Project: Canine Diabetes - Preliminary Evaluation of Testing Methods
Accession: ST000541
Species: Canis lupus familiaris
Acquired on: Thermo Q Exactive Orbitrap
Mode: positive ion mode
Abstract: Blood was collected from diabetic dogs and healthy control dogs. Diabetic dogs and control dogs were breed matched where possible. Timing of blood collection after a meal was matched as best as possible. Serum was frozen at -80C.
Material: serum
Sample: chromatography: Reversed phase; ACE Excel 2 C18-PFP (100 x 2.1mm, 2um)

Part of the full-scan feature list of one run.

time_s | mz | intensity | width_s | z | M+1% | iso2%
138 | 249.0381 | 1.0e5 | 6 | - | - | -
138 | 221.0233 | 1.0e5 | 6 | - | - | -
138 | 161.0443 | 9.8e4 | 13 | - | - | -
138 | 223.0200 | 9.3e4 | 4 | - | - | -
138 | 188.0495 | 8.8e4 | 6 | - | - | -
138 | 215.5381 | 8.5e4 | 5 | - | - | -
138 | 126.0256 | 8.4e4 | 8 | - | - | -
138 | 277.0759 | 7.8e4 | 4 | - | - | -
138 | 168.0629 | 7.7e4 | 5 | - | - | -
139 | 247.0483 | 8.5e5 | 4 | - | - | -
139 | 253.0656 | 4.6e5 | 4 | - | - | -
139 | 161.0118 | 3.8e5 | 6 | - | - | -
139 | 99.0203 | 3.6e5 | 4 | - | - | -
139 | 266.0741 | 3.4e5 | 5 | - | - | -
139 | 262.0127 | 3.0e5 | 4 | - | - | -
139 | 143.0013 | 2.8e5 | 6 | - | - | -
139 | 191.0397 | 2.7e5 | 6 | 1 | 14 | 11
139 | 153.0631 | 2.7e5 | 5 | - | - | -
139 | 190.0450 | 2.6e5 | 6 | - | - | -
139 | 179.0223 | 2.6e5 | 6 | - | - | -
139 | 263.0208 | 2.5e5 | 4 | - | - | -
139 | 113.0708 | 2.5e5 | 6 | - | - | -
139 | 92.5175 | 2.4e5 | 7 | - | - | -
139 | 178.0479 | 1.9e5 | 4 | - | - | -
139 | 184.9922 | 1.6e5 | 7 | - | - | -
139 | 185.0402 | 1.6e5 | 6 | - | - | -
139 | 125.0446 | 1.5e5 | 4 | - | - | -
139 | 248.0425 | 1.4e5 | 6 | - | - | -
139 | 125.0233 | 1.4e5 | 10 | - | - | -
139 | 124.5297 | 1.2e5 | 5 | - | - | -
139 | 193.0001 | 1.1e5 | 6 | - | - | -
139 | 175.0179 | 1.1e5 | 6 | - | - | -
139 | 176.9848 | 1.0e5 | 4 | - | - | -
139 | 351.0955 | 9.8e4 | 4 | - | - | -
139 | 240.9780 | 9.1e4 | 7 | - | - | -
139 | 147.0306 | 8.9e4 | 5 | - | - | -
139 | 136.5526 | 8.8e4 | 4 | - | - | -
139 | 287.0406 | 7.8e4 | 3 | - | - | -
140 | 133.5437 | 3.2e5 | 5 | - | - | -
140 | 165.0544 | 1.9e5 | 4 | - | - | -
140 | 131.0702 | 1.2e5 | 11 | - | - | -
140 | 221.9818 | 9.3e4 | 6 | - | - | -
140 | 204.0298 | 8.2e4 | 5 | - | - | -
140 | 244.9970 | 8.0e4 | 6 | - | - | -
140 | 172.9565 | 7.9e4 | 13 | - | - | -
141 | 192.1338 | 9.3e4 | 3 | - | - | -
142 | 86.0600 | 2.1e5 | 8 | - | - | -
142 | 130.0078 | 2.0e5 | 9 | - | - | -
142 | 104.0706 | 1.9e5 | 7 | - | - | -
142 | 122.5339 | 1.1e5 | 5 | - | - | -
142 | 149.9402 | 1.0e5 | 13 | - | - | -
143 | 233.1126 | 1.7e5 | 4 | - | - | -
143 | 156.0419 | 1.1e5 | 8 | - | - | -
143 | 141.9778 | 8.0e4 | 5 | - | - | -
144 | 91.0274 | 4.8e5 | 7 | - | - | -
144 | 125.0024 | 2.2e5 | 7 | - | - | -
144 | 157.9734 | 1.9e5 | 19 | - | - | -
144 | 164.9480 | 1.7e5 | 19 | - | - | -
144 | 152.9972 | 1.7e5 | 7 | - | - | -
144 | 166.9860 | 1.6e5 | 7 | - | - | -
144 | 143.1177 | 1.6e5 | 7 | - | - | -
144 | 121.0720 | 1.4e5 | 9 | - | - | -
144 | 176.9714 | 1.1e5 | 7 | - | - | -
144 | 200.9719 | 1.1e5 | 20 | - | - | -
144 | 120.0767 | 1.1e5 | 7 | - | - | -
144 | 223.9878 | 1.0e5 | 13 | - | - | -
144 | 183.9882 | 1.0e5 | 14 | - | - | -
144 | 160.9719 | 9.3e4 | 13 | - | - | -
144 | 187.9865 | 7.9e4 | 7 | - | - | -
144 | 91.0243 | 7.8e4 | 7 | - | - | -
144 | 103.5202 | 7.8e4 | 10 | - | - | -
144 | 187.9638 | 7.7e4 | 12 | - | - | -
145 | 99.0032 | 2.9e5 | 8 | - | - | -
145 | 83.0216 | 2.4e5 | 14 | - | - | -
145 | 162.0070 | 1.7e5 | 18 | - | - | -
145 | 144.9919 | 1.6e5 | 13 | - | - | -
145 | 161.9688 | 1.5e5 | 13 | - | - | -
145 | 148.0183 | 1.2e5 | 7 | - | - | -
145 | 88.5248 | 1.1e5 | 11 | - | - | -
145 | 146.9372 | 9.3e4 | 13 | - | - | -
145 | 176.9803 | 9.1e4 | 5 | - | - | -
145 | 90.9766 | 8.2e4 | 6 | - | - | -
146 | 134.9865 | 2.2e5 | 7 | - | - | -
146 | 104.1069 | 1.3e5 | 12 | - | - | -
146 | 180.9896 | 1.1e5 | 19 | - | - | -
146 | 101.5276 | 1.0e5 | 6 | - | - | -
146 | 186.9559 | 1.0e5 | 8 | - | - | -
146 | 100.0290 | 9.8e4 | 7 | - | - | -
146 | 129.9789 | 8.4e4 | 7 | - | - | -
146 | 139.9631 | 3.7e5 | 229 | - | - | -
147 | 175.0221 | 7.6e5 | 4 | - | - | -
147 | 96.1591 | 6.1e5 | 3 | - | - | -
148 | 176.0657 | 4.9e5 | 7 | - | - | -
148 | 347.1484 | 4.3e5 | 6 | - | - | -
148 | 363.1200 | 2.3e5 | 4 | - | - | -
148 | 301.1424 | 1.9e5 | 6 | - | - | -
149 | 216.0537 | 8.8e5 | 7 | - | - | -
149 | 263.1956 | 8.2e5 | 5 | - | - | -
149 | 432.2380 | 6.1e5 | 5 | - | - | -
149 | 75.0312 | 5.7e5 | 4 | - | - | -
